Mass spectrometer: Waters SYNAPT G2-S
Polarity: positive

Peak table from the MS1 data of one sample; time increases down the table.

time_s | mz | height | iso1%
602 | 689.528 | 4.6e2 | -
602 | 839.285 | 4.6e2 | -
602 | 732.599 | 4.5e2 | -
602 | 795.611 | 4.3e2 | -
602 | 747.558 | 4.2e2 | -
602 | 327.254 | 4.1e2 | -
602 | 467.456 | 4.0e2 | -
602 | 832.683 | 3.6e2 | -
602 | 787.620 | 3.4e2 | -
602 | 895.715 | 3.3e2 | -
602 | 790.650 | 3.2e2 | -
602 | 877.647 | 3.1e2 | -
602 | 820.732 | 3.1e2 | -
603 | 811.584 | 5.5e2 | 75
603 | 829.661 | 4.7e2 | -
603 | 818.671 | 4.6e2 | -
603 | 654.517 | 4.2e2 | 63
603 | 745.539 | 3.9e2 | -
603 | 391.342 | 3.8e2 | -
603 | 484.253 | 3.3e2 | -
603 | 789.598 | 3.3e2 | -
603 | 399.250 | 3.1e2 | -
604 | 826.620 | 4.7e2 | -
604 | 638.478 | 3.8e2 | -
604 | 694.537 | 3.4e2 | -
604 | 435.199 | 3.4e2 | -
605 | 505.183 | 7.1e2 | -
605 | 859.715 | 5.0e2 | -
605 | 693.525 | 4.1e2 | -
605 | 831.691 | 3.4e2 | -
605 | 199.180 | 3.1e2 | -
606 | 311.294 | 8.6e2 | -
606 | 605.399 | 6.1e2 | -
606 | 490.214 | 3.7e2 | -
606 | 452.396 | 3.5e2 | -
607 | 584.473 | 7.1e2 | -
607 | 445.264 | 6.9e2 | -
607 | 496.420 | 6.7e2 | -
607 | 810.755 | 4.7e2 | -
608 | 427.281 | 3.8e2 | -
608 | 313.185 | 3.7e2 | -
608 | 409.273 | 3.4e2 | -
609 | 540.446 | 9.5e2 | -
609 | 466.535 | 8.3e2 | -
609 | 738.577 | 5.4e2 | -
609 | 902.813 | 3.4e2 | -
609 | 1009.795 | 3.2e2 | -
609 | 640.585 | 3.0e2 | -
610 | 822.751 | 4.9e2 | -
610 | 628.498 | 4.4e2 | -
610 | 414.272 | 4.2e2 | -
610 | 672.528 | 3.9e2 | -
610 | 585.480 | 3.5e2 | -
610 | 783.606 | 3.5e2 | -
610 | 561.362 | 3.4e2 | -
611 | 462.291 | 5.2e2 | -
611 | 621.360 | 4.6e2 | -
612 | 577.446 | 2.9e3 | 47
612 | 338.342 | 2.1e3 | -
612 | 813.575 | 5.9e2 | -
612 | 539.358 | 3.5e2 | -
612 | 121.040 | 3.3e2 | -
612 | 717.561 | 3.1e2 | -
613 | 770.553 | 8.8e2 | -
613 | 568.933 | 5.0e2 | 98
613 | 677.476 | 3.8e2 | 49
613 | 668.618 | 3.7e2 | -
613 | 908.700 | 3.4e2 | -
613 | 785.569 | 3.2e2 | -
615 | 688.483 | 1.0e3 | -
615 | 843.685 | 8.2e2 | -
615 | 516.426 | 7.3e2 | -
615 | 782.595 | 6.5e2 | -
615 | 539.376 | 6.1e2 | -
615 | 845.692 | 6.1e2 | 63
615 | 822.758 | 5.9e2 | -
615 | 825.773 | 5.7e2 | -
615 | 733.515 | 5.5e2 | -
615 | 871.715 | 5.1e2 | -
615 | 691.490 | 4.9e2 | -
615 | 544.460 | 4.2e2 | -
615 | 782.721 | 4.2e2 | -
615 | 849.773 | 3.9e2 | -
615 | 813.695 | 3.8e2 | -
615 | 614.484 | 3.7e2 | -
615 | 804.657 | 3.3e2 | -
615 | 776.626 | 3.1e2 | -
616 | 726.020 | 2.3e3 | 63
616 | 831.681 | 5.7e2 | -
616 | 550.345 | 5.2e2 | 45
616 | 469.329 | 3.7e2 | -
616 | 768.704 | 3.5e2 | -
616 | 827.709 | 3.2e2 | -
617 | 703.506 | 5.0e3 | 82
617 | 533.313 | 6.6e2 | -
617 | 815.652 | 4.9e2 | -
617 | 621.368 | 4.3e2 | -
617 | 312.328 | 3.0e2 | -
618 | 681.493 | 5.7e3 | 81
618 | 612.555 | 1.4e3 | 40
618 | 747.547 | 3.2e2 | -
618 | 921.734 | 3.1e2 | -
618 | 683.510 | 3.1e2 | -
619 | 511.354 | 1.2e3 | 53
619 | 783.598 | 3.5e2 | -
619 | 864.687 | 3.2e2 | -
620 | 659.480 | 6.4e3 | 74
620 | 473.399 | 1.7e3 | 33
620 | 726.535 | 4.5e2 | -
620 | 468.389 | 3.8e2 | -
620 | 313.275 | 3.6e2 | -
621 | 420.344 | 1.5e3 | -
621 | 645.465 | 5.1e2 | -
621 | 869.698 | 4.2e2 | -
621 | 533.307 | 4.2e2 | -
621 | 639.487 | 4.1e2 | -
621 | 824.757 | 4.0e2 | -
621 | 811.757 | 3.9e2 | -
621 | 838.660 | 3.5e2 | -
621 | 801.695 | 3.5e2 | -
621 | 103.955 | 3.4e2 | -
622 | 859.604 | 1.2e3 | 51
622 | 732.515 | 4.2e2 | -
622 | 875.578 | 3.9e2 | -
622 | 507.361 | 3.7e2 | -
622 | 689.532 | 3.3e2 | 51
622 | 782.608 | 3.1e2 | -
623 | 584.927 | 1.1e3 | 90
623 | 443.303 | 4.3e2 | -
623 | 871.732 | 3.9e2 | -
623 | 523.339 | 3.6e2 | -
623 | 483.220 | 3.3e2 | -
623 | 799.678 | 3.2e2 | -
624 | 563.416 | 1.0e3 | -
624 | 822.750 | 5.6e2 | -
624 | 898.776 | 3.9e2 | -
624 | 832.690 | 3.5e2 | -
625 | 1080.799 | 5.0e2 | -
625 | 379.192 | 3.8e2 | -
625 | 874.783 | 3.5e2 | -
625 | 570.462 | 3.2e2 | -
626 | 549.414 | 6.5e3 | 64
626 | 540.901 | 1.6e3 | 75
626 | 597.954 | 5.0e2 | 60
626 | 843.675 | 4.7e2 | -
626 | 638.573 | 4.3e2 | -
626 | 813.597 | 3.8e2 | -
626 | 869.708 | 3.8e2 | -
626 | 554.462 | 3.3e2 | -
627 | 527.402 | 6.0e3 | 49
627 | 606.467 | 2.9e3 | 68
627 | 696.649 | 1.9e3 | 46
627 | 519.390 | 1.2e3 | -
627 | 1046.755 | 3.6e2 | 68
627 | 593.412 | 3.5e2 | -
628 | 505.388 | 4.0e3 | -
628 | 496.875 | 2.2e3 | -
628 | 1002.730 | 1.1e3 | 47
628 | 687.200 | 6.4e2 | 46
628 | 512.378 | 3.5e2 | -
628 | 668.617 | 3.3e2 | -
628 | 649.409 | 3.3e2 | -
628 | 594.368 | 3.1e2 | -
629 | 948.721 | 2.2e3 | -
629 | 705.498 | 3.7e2 | -
629 | 544.455 | 3.6e2 | -
629 | 275.165 | 3.2e2 | -
629 | 820.652 | 3.2e2 | -
631 | 905.694 | 1.8e3 | 31
631 | 796.740 | 8.7e2 | 39
631 | 871.716 | 7.0e2 | 36
631 | 419.316 | 7.0e2 | -
631 | 904.681 | 6.5e2 | -
631 | 897.730 | 5.7e2 | 68
631 | 838.784 | 5.3e2 | -
631 | 843.698 | 5.2e2 | -
631 | 801.635 | 4.6e2 | -
631 | 919.703 | 4.6e2 | -
631 | 149.024 | 4.5e2 | -
631 | 920.702 | 4.3e2 | -
631 | 782.716 | 3.9e2 | -
631 | 830.729 | 3.6e2 | -
631 | 860.617 | 3.6e2 | -
631 | 860.715 | 3.3e2 | -
631 | 902.820 | 3.2e2 | -
632 | 958.703 | 2.2e3 | 56
632 | 685.204 | 1.9e3 | 69
632 | 870.740 | 3.1e2 | -
632 | 675.516 | 3.0e2 | -
633 | 684.202 | 2.3e3 | -
633 | 860.665 | 1.8e3 | -
633 | 816.649 | 8.2e2 | -
633 | 817.670 | 6.2e2 | -
633 | 523.339 | 3.1e2 | -
634 | 447.404 | 1.3e3 | -
634 | 481.472 | 3.3e2 | -
635 | 914.676 | 4.0e3 | 56
635 | 817.655 | 1.5e3 | 35
635 | 686.207 | 8.6e2 | -
635 | 542.566 | 5.8e2 | -
